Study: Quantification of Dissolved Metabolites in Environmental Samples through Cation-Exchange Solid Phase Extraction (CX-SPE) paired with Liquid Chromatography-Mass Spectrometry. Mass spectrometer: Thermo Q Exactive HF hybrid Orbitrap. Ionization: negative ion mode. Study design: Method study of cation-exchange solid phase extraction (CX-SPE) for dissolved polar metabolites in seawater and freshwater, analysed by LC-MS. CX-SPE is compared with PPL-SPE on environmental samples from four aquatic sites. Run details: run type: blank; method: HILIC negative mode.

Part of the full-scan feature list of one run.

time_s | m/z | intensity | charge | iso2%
544 | 105.045 | 8.4e5 | - | -
544 | 95.024 | 8.1e5 | - | -
544 | 92.024 | 7.5e5 | - | -
544 | 179.057 | 7.2e5 | - | -
544 | 186.078 | 7.2e5 | - | -
544 | 123.055 | 6.9e5 | - | -
544 | 124.051 | 6.4e5 | - | -
544 | 189.078 | 6.4e5 | - | -
544 | 160.062 | 6.4e5 | - | -
544 | 96.959 | 6.2e5 | - | -
544 | 146.072 | 6.1e5 | - | -
544 | 134.072 | 6.0e5 | - | -
544 | 172.062 | 6.0e5 | - | -
544 | 162.067 | 5.8e5 | - | -
544 | 199.007 | 5.7e5 | - | -
544 | 177.078 | 5.7e5 | - | -
544 | 108.056 | 5.6e5 | - | -
544 | 202.073 | 5.5e5 | - | -
544 | 107.024 | 5.3e5 | - | -
544 | 149.046 | 5.2e5 | - | -
544 | 144.056 | 5.2e5 | - | -
544 | 93.008 | 4.8e5 | - | -
544 | 184.062 | 4.7e5 | - | -
544 | 68.013 | 4.6e5 | - | -
544 | 97.040 | 4.6e5 | - | -
544 | 161.046 | 4.6e5 | - | -
544 | 198.078 | 4.6e5 | - | -
544 | 178.062 | 4.5e5 | - | -
544 | 138.066 | 4.4e5 | - | -
544 | 94.004 | 4.4e5 | - | -
544 | 119.024 | 4.3e5 | - | -
544 | 225.090 | 4.2e5 | - | -
544 | 187.062 | 4.2e5 | - | -
544 | 185.083 | 4.1e5 | - | -
544 | 104.024 | 4.1e5 | - | -
544 | 216.089 | 4.0e5 | - | -
544 | 201.078 | 3.9e5 | - | -
544 | 94.040 | 3.8e5 | - | -
544 | 84.019 | 3.8e5 | - | -
549 | 246.057 | 6.3e5 | 1 | 38
550 | 208.934 | 1.6e6 | - | -
550 | 210.932 | 6.2e5 | - | -
552 | 286.912 | 7.4e5 | - | -
553 | 187.097 | 6.8e5 | 1 | -
553 | 135.029 | 4.2e5 | - | -
555 | 88.003 | 1.3e6 | 1 | -
562 | 65.013 | 6.5e5 | - | -
576 | 61.987 | 8.4e6 | - | -
576 | 132.056 | 2.6e6 | 1 | -
576 | 121.051 | 2.4e6 | 1 | -
576 | 109.040 | 2.2e6 | 1 | -
576 | 82.040 | 1.7e6 | - | -
576 | 145.051 | 1.7e6 | 1 | 4
576 | 66.009 | 1.4e6 | - | -
576 | 148.051 | 9.6e5 | - | -
576 | 171.067 | 9.6e5 | 1 | -
576 | 133.051 | 9.4e5 | - | -
576 | 136.051 | 8.9e5 | - | -
576 | 118.040 | 8.8e5 | - | -
576 | 120.056 | 8.7e5 | 1 | 10
576 | 157.051 | 8.4e5 | 1 | -
576 | 163.062 | 8.4e5 | - | -
576 | 159.067 | 7.1e5 | - | -
576 | 90.009 | 6.9e5 | - | -
576 | 92.024 | 6.7e5 | - | -
576 | 150.067 | 6.3e5 | - | -
576 | 130.040 | 6.0e5 | - | -
576 | 100.985 | 5.9e5 | - | -
576 | 147.067 | 5.9e5 | - | -
576 | 135.067 | 5.9e5 | - | -
576 | 108.019 | 5.5e5 | - | -
576 | 105.045 | 5.4e5 | - | -
576 | 200.094 | 5.0e5 | - | -
576 | 175.062 | 4.9e5 | - | -
576 | 179.057 | 4.8e5 | - | -
576 | 68.013 | 4.6e5 | - | -
576 | 81.045 | 4.5e5 | - | -
576 | 162.067 | 4.3e5 | - | -
576 | 95.024 | 4.3e5 | - | -
576 | 173.083 | 4.2e5 | - | -
576 | 186.078 | 4.1e5 | 1 | -
576 | 124.051 | 4.1e5 | - | -
576 | 189.078 | 3.9e5 | - | -
576 | 107.043 | 3.8e5 | - | -
576 | 108.056 | 3.6e5 | - | -
599 | 176.993 | 5.9e5 | 2 | -
603 | 230.013 | 1.9e6 | 1 | 4
611 | 61.001 | 3.7e5 | - | -
612 | 128.032 | 1.9e6 | 1 | 5
617 | 96.976 | 9.3e5 | - | -
617 | 95.975 | 6.9e5 | - | -
623 | 221.024 | 5.6e5 | 1 | 6
628 | 129.018 | 1.4e6 | 1 | -
631 | 85.028 | 3.8e5 | - | -
647 | 195.051 | 8.1e5 | 1 | -
651 | 115.003 | 4.1e6 | 1 | 1
651 | 71.013 | 9.0e5 | - | -
661 | 83.024 | 1.1e6 | - | -
672 | 121.029 | 3.7e5 | - | -
675 | 83.024 | 1.6e6 | 1 | -
675 | 136.051 | 4.6e5 | 1 | -
684 | 351.042 | 1.9e6 | - | -
687 | 78.966 | 5.4e5 | - | -
688 | 94.980 | 6.9e7 | 1 | 3
688 | 172.957 | 1.9e7 | - | -
688 | 232.925 | 4.5e6 | - | -
688 | 95.979 | 3.7e6 | - | -
688 | 61.987 | 2.5e6 | - | -
688 | 173.957 | 1.9e6 | 1 | 4
688 | 174.954 | 1.2e6 | - | -
688 | 208.934 | 9.9e5 | - | -
688 | 292.892 | 8.2e5 | - | -
688 | 61.001 | 4.7e5 | - | -
688 | 194.940 | 4.6e5 | - | -
688 | 156.943 | 4.6e5 | - | -
688 | 61.996 | 4.1e5 | - | -
689 | 76.969 | 9.2e6 | - | -
689 | 154.947 | 7.6e6 | - | -
689 | 310.903 | 1.0e6 | - | -
689 | 155.946 | 7.6e5 | 1 | -
689 | 195.051 | 7.3e5 | - | -
689 | 286.913 | 6.8e5 | - | -
689 | 233.924 | 6.6e5 | - | -
689 | 77.968 | 6.3e5 | - | -
689 | 210.932 | 4.5e5 | - | -
689 | 234.922 | 4.4e5 | - | -
691 | 165.019 | 4.4e6 | 1 | -
691 | 121.029 | 1.7e6 | 1 | -
692 | 91.029 | 8.7e5 | - | -
695 | 65.013 | 8.1e5 | - | -
707 | 100.985 | 5.7e5 | - | -
711 | 341.109 | 4.8e5 | 1 | -
716 | 61.001 | 4.3e5 | - | -
726 | 229.018 | 7.0e5 | 1 | -
736 | 80.964 | 7.5e5 | - | -
736 | 181.014 | 4.0e5 | 1 | -
740 | 132.056 | 9.4e5 | - | -
741 | 65.013 | 7.4e5 | - | -
752 | 100.985 | 5.4e5 | - | -
755 | 83.024 | 1.1e6 | - | -
757 | 61.001 | 4.3e5 | - | -
759 | 352.147 | 5.1e5 | - | -
761 | 353.150 | 4.0e6 | - | -
761 | 389.127 | 4.0e5 | - | -
762 | 147.029 | 4.9e5 | - | -
764 | 121.043 | 7.9e6 | 1 | 1
764 | 117.018 | 5.3e5 | 1 | -
764 | 77.053 | 5.0e5 | - | -
765 | 171.016 | 6.7e5 | - | -
773 | 132.056 | 8.1e5 | - | -
774 | 121.051 | 3.8e5 | - | -
778 | 182.009 | 4.9e5 | - | -
780 | 135.944 | 5.5e5 | - | -
780 | 228.932 | 5.4e5 | - | -
780 | 122.967 | 3.6e5 | - | -
781 | 83.024 | 9.8e5 | - | -
784 | 96.959 | 3.7e5 | - | -
793 | 103.003 | 1.0e6 | - | -
793 | 132.056 | 8.5e5 | - | -
797 | 100.985 | 5.7e5 | - | -
800 | 165.019 | 9.6e5 | 1 | -
802 | 133.013 | 2.6e6 | 1 | -
803 | 83.024 | 9.6e5 | - | -
812 | 162.959 | 4.9e5 | - | -
813 | 121.051 | 4.1e5 | - | -
824 | 100.985 | 6.1e5 | - | -
844 | 83.024 | 1.3e6 | - | -
844 | 145.051 | 7.6e5 | - | -
845 | 95.979 | 6.7e5 | - | -
860 | 99.988 | 2.9e6 | - | -
860 | 155.988 | 1.5e6 | 1 | -
861 | 200.986 | 1.4e7 | 1 | 4
861 | 222.968 | 3.8e5 | - | -
865 | 116.928 | 3.7e5 | - | -
876 | 83.024 | 1.6e6 | - | -
876 | 65.013 | 7.5e5 | - | -
876 | 68.013 | 5.0e5 | - | -
876 | 92.024 | 4.9e5 | 1 | -
879 | 61.987 | 1.2e6 | - | -
879 | 288.950 | 4.7e5 | - | -
880 | 210.972 | 4.0e5 | - | -
884 | 88.987 | 7.9e6 | 1 | -
884 | 65.013 | 5.7e5 | - | -
885 | 61.001 | 4.4e5 | - | -
892 | 138.970 | 7.5e6 | 1 | 5
892 | 79.956 | 7.9e5 | - | -
894 | 96.959 | 6.0e7 | 1 | 4
894 | 118.941 | 2.5e6 | - | -
894 | 174.937 | 7.4e5 | - | -
894 | 95.979 | 6.4e5 | - | -
895 | 194.927 | 4.2e6 | - | -
895 | 216.909 | 1.2e6 | - | -
895 | 97.958 | 4.6e5 | - | -
895 | 61.001 | 4.4e5 | - | -
896 | 61.987 | 1.1e6 | - | -
897 | 252.915 | 7.7e5 | - | -
906 | 158.934 | 3.7e5 | - | -
913 | 61.987 | 1.5e6 | - | -
916 | 132.056 | 9.5e5 | - | -
917 | 154.947 | 4.7e5 | - | -
917 | 105.045 | 3.8e5 | - | -
920 | 172.957 | 1.2e6 | - | -
951 | 135.944 | 6.2e5 | - | -
955 | 132.056 | 8.9e5 | - | -
957 | 96.976 | 3.7e5 | - | -
958 | 61.987 | 1.3e6 | - | -
963 | 66.009 | 4.0e5 | - | -
970 | 61.987 | 1.2e6 | - | -
974 | 117.018 | 3.9e5 | - | -
975 | 194.906 | 1.3e6 | - | -
976 | 116.928 | 2.1e6 | - | -
990 | 61.987 | 1.3e6 | - | -
992 | 132.056 | 1.1e6 | 1 | 3
992 | 120.056 | 6.4e5 | - | -
992 | 105.045 | 5.3e5 | - | -
992 | 159.067 | 3.9e5 | 1 | -
995 | 61.987 | 1.4e6 | - | -
996 | 132.056 | 9.6e5 | - | -
1029 | 80.964 | 6.4e5 | - | -
1031 | 116.928 | 2.3e6 | - | -
1031 | 61.987 | 1.3e6 | - | -
1031 | 194.906 | 8.9e5 | - | -
1034 | 61.995 | 4.1e6 | - | -
1040 | 61.987 | 1.3e6 | - | -
1066 | 61.987 | 1.2e6 | - | -
1068 | 120.056 | 5.1e5 | - | -
1080 | 100.985 | 6.0e5 | - | -
1092 | 120.056 | 4.0e5 | - | -
1108 | 61.987 | 1.1e6 | - | -
1120 | 136.051 | 6.2e5 | - | -
1120 | 105.045 | 4.9e5 | - | -
1121 | 92.024 | 6.7e5 | 1 | -
1121 | 120.056 | 5.9e5 | - | -
1121 | 82.040 | 5.3e5 | - | -
1121 | 66.009 | 4.6e5 | - | -
1130 | 61.001 | 4.0e5 | - | -
1135 | 100.985 | 5.8e5 | - | -
1139 | 100.985 | 6.1e5 | - | -
1144 | 61.987 | 1.3e6 | - | -
1147 | 120.056 | 5.1e5 | - | -
1149 | 100.985 | 5.8e5 | - | -
1167 | 61.987 | 1.1e6 | - | -
1180 | 61.987 | 1.1e6 | - | -
1184 | 92.024 | 6.5e5 | - | -
1184 | 107.024 | 4.1e5 | - | -
1186 | 156.012 | 9.6e6 | 1 | 4
1187 | 61.987 | 1.3e6 | - | -
1187 | 80.964 | 6.5e5 | - | -
1187 | 100.985 | 6.2e5 | - | -
1187 | 228.932 | 5.7e5 | - | -
1189 | 61.001 | 4.5e5 | - | -
1203 | 105.045 | 5.4e5 | - | -
1205 | 82.040 | 5.3e5 | - | -
1208 | 61.987 | 1.2e6 | - | -
1208 | 86.024 | 4.0e5 | - | -
1209 | 107.043 | 4.3e5 | - | -
1213 | 100.985 | 6.4e5 | - | -
1213 | 124.051 | 4.1e5 | - | -
1228 | 61.987 | 1.0e6 | - | -
1229 | 145.051 | 1.2e6 | - | -
1229 | 163.062 | 8.2e5 | 1 | -
1231 | 122.967 | 3.8e5 | - | -
1233 | 132.056 | 1.5e6 | 1 | -
1233 | 61.987 | 1.1e6 | - | -
1242 | 61.987 | 1.1e6 | - | -
1248 | 157.051 | 5.1e5 | 1 | -
1249 | 123.055 | 5.3e5 | - | -
1249 | 171.067 | 4.9e5 | 1 | -
1252 | 162.959 | 6.0e5 | - | -
1253 | 61.987 | 1.1e6 | - | -
1255 | 121.051 | 7.3e5 | - | -
1256 | 105.045 | 7.0e5 | - | -
1256 | 130.040 | 6.2e5 | - | -
1256 | 118.040 | 5.9e5 | - | -
1256 | 150.067 | 5.5e5 | - | -
1256 | 159.067 | 4.9e5 | 1 | -
1260 | 61.987 | 1.0e6 | - | -
1261 | 106.040 | 7.6e6 | - | -
1261 | 91.029 | 1.5e6 | - | -
1261 | 120.056 | 7.4e5 | - | -
1262 | 92.024 | 9.4e5 | - | -
1262 | 148.051 | 9.1e5 | - | -
1262 | 136.051 | 8.9e5 | 1 | -
1262 | 82.029 | 7.6e5 | - | -
1262 | 95.024 | 5.4e5 | - | -
1262 | 124.051 | 4.7e5 | - | -
1262 | 133.051 | 4.6e5 | - | -
1262 | 175.062 | 4.4e5 | - | -
1262 | 108.019 | 4.4e5 | - | -
1262 | 121.040 | 3.9e5 | - | -
1269 | 135.944 | 4.8e5 | - | -
1271 | 123.055 | 4.8e5 | 1 | -
1272 | 162.067 | 3.8e5 | 1 | -
1279 | 81.045 | 5.8e5 | - | -
1279 | 97.040 | 3.7e5 | - | -
1282 | 80.964 | 5.5e5 | - | -
1283 | 61.987 | 1.1e6 | - | -
1284 | 120.056 | 6.5e5 | - | -
1284 | 82.040 | 6.1e5 | - | -
1284 | 124.051 | 5.1e5 | - | -
1285 | 83.024 | 3.1e6 | - | -
1285 | 109.040 | 3.0e6 | - | -
1285 | 107.024 | 6.4e5 | - | -
1285 | 86.024 | 4.8e5 | - | -
1288 | 61.987 | 1.1e6 | - | -
